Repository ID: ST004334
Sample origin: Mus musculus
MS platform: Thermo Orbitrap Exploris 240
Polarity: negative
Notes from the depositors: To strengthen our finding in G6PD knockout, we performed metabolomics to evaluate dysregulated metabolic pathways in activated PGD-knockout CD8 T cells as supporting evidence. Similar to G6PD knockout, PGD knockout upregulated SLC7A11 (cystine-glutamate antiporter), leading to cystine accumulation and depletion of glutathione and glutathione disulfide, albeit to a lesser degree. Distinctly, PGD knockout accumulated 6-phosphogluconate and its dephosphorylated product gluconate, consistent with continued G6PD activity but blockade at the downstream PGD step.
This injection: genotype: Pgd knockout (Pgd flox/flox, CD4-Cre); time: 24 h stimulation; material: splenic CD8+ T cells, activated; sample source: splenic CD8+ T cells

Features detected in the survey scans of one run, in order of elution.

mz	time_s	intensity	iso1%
869.927	940	1.5e5	-
509.034	940	7.2e4	-
881.051	940	5.9e4	-
510.026	941	7.7e5	-
635.992	941	7.2e5	-
557.954	941	6.1e5	-
700.955	941	3.9e5	-
587.977	941	2.9e5	-
592.029	941	2.5e5	-
331.000	941	2.4e5	-
305.038	941	2.1e5	-
396.970	941	1.5e5	-
560.978	941	1.5e5	-
554.991	941	1.5e5	-
223.029	941	1.2e5	-
248.997	941	1.2e5	-
857.936	941	1.1e5	-
787.925	941	1.1e5	-
127.997	941	9.6e4	-
824.461	941	9.5e4	-
422.992	941	8.1e4	-
724.985	941	7.6e4	-
673.992	941	7.2e4	-
586.932	941	7.0e4	-
291.008	941	6.1e5	-
657.498	941	5.9e5	-
659.953	941	3.9e5	-
692.939	941	3.6e5	43
669.981	941	2.9e5	-
821.505	941	2.9e5	-
781.003	941	2.6e5	-
886.467	941	2.4e5	-
537.017	941	2.3e5	-
751.984	941	2.0e5	-
76.256	941	2.0e5	-
710.983	941	1.8e5	-
648.975	941	1.8e5	-
939.450	941	1.8e5	-
619.453	941	1.7e5	-
592.977	941	1.4e5	-
908.919	941	1.3e5	-
968.970	941	1.2e5	-
827.923	941	1.2e5	-
838.044	941	1.1e5	-
717.995	941	1.1e5	-
627.934	941	1.1e5	-
731.013	941	9.7e4	-
203.087	941	9.4e4	-
305.012	942	5.8e5	-
729.976	942	5.1e5	22
305.032	942	4.8e5	-
873.986	942	4.3e5	30
223.013	942	3.8e5	-
798.045	942	3.6e5	-
676.993	942	3.4e5	-
387.038	942	3.3e5	-
223.026	942	3.1e5	-
142.012	942	2.6e5	-
822.983	942	2.6e5	-
469.046	942	1.7e5	-
141.002	942	1.7e5	-
82.004	942	1.6e5	-
140.977	942	1.6e5	-
615.953	942	1.5e5	-
689.976	942	1.4e5	-
141.060	942	1.2e5	-
962.051	942	1.2e5	-
714.995	942	1.1e5	-
676.951	942	1.1e5	-
709.937	942	1.0e5	-
664.971	942	9.2e4	-
856.971	942	8.7e4	-
822.007	943	6.1e5	31
698.500	943	5.8e5	-
727.020	943	4.8e5	-
868.926	943	4.6e5	-
845.968	943	4.1e5	26
681.459	943	4.0e5	89
862.004	943	3.8e5	54
966.961	943	3.2e5	-
455.013	943	3.2e5	-
856.946	943	3.1e5	-
645.016	943	2.6e5	66
610.971	943	2.4e5	-
730.477	943	1.9e5	58
816.445	943	1.9e5	-
734.442	943	1.6e5	-
413.002	943	1.4e5	-
635.015	943	1.2e5	-
850.525	943	1.2e5	-
932.028	943	1.1e5	-
764.966	943	1.0e5	-
480.965	943	9.4e4	-
183.014	943	9.4e4	-
628.477	944	7.7e5	39
710.481	944	6.4e5	-
832.984	944	5.9e5	-
373.009	944	5.8e5	-
528.967	944	5.0e5	-
774.943	944	3.7e5	49
